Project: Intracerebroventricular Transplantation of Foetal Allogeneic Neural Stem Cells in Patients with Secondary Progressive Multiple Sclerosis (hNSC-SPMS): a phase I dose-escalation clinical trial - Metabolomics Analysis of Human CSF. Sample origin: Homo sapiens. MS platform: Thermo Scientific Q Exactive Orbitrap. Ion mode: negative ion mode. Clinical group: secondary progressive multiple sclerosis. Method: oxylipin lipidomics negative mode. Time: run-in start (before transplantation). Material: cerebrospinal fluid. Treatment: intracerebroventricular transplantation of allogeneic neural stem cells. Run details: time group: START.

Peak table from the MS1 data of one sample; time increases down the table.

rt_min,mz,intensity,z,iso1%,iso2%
5.74,785.0538,1.0e5,1,59,99
5.74,749.0775,4.6e4,-,-,-
5.74,222.6795,3.1e4,-,-,-
5.74,659.0268,2.4e5,1,53,43
5.74,432.0320,4.1e4,-,-,-
5.75,670.1209,6.5e4,-,-,-
5.75,701.0735,3.6e4,1,64,-
5.76,183.1130,2.2e4,-,-,-
5.76,597.0802,1.6e5,1,41,32
5.76,589.0698,1.3e5,1,48,27
5.76,702.1658,1.3e5,1,58,-
5.76,477.3433,5.0e4,-,-,-
5.76,507.0314,3.1e4,-,-,-
5.77,423.0091,1.9e5,1,34,-
5.77,347.0110,1.6e5,1,24,-
5.77,304.9642,1.4e5,-,-,-
5.77,539.0925,1.4e5,1,33,20
5.77,734.0651,1.3e5,-,-,-
5.77,771.1157,9.9e4,1,76,69
5.77,274.9718,4.9e4,-,-,-
5.77,393.0168,4.8e4,-,-,-
5.77,232.9240,4.6e4,-,-,-
5.77,704.1418,3.9e4,-,-,-
5.77,350.9696,3.6e4,-,-,-
5.77,697.1466,2.0e5,-,-,-
5.77,695.1655,1.4e5,-,-,-
5.77,699.1479,1.2e5,1,43,-
5.77,710.1656,1.2e5,1,66,40
5.77,681.1511,9.8e4,1,61,31
5.77,571.1115,7.3e4,1,42,61
5.77,739.1918,6.4e4,1,51,-
5.77,389.0581,5.7e4,-,-,-
5.77,453.0370,5.1e4,-,-,-
5.77,725.1763,4.1e4,-,-,-
5.77,705.1421,3.1e4,-,-,-
5.78,701.1660,2.7e5,-,-,-
5.78,696.1468,2.6e5,-,-,-
5.78,537.1316,2.4e5,1,29,-
5.78,698.1461,1.5e5,-,-,-
5.78,465.0561,1.3e5,1,38,23
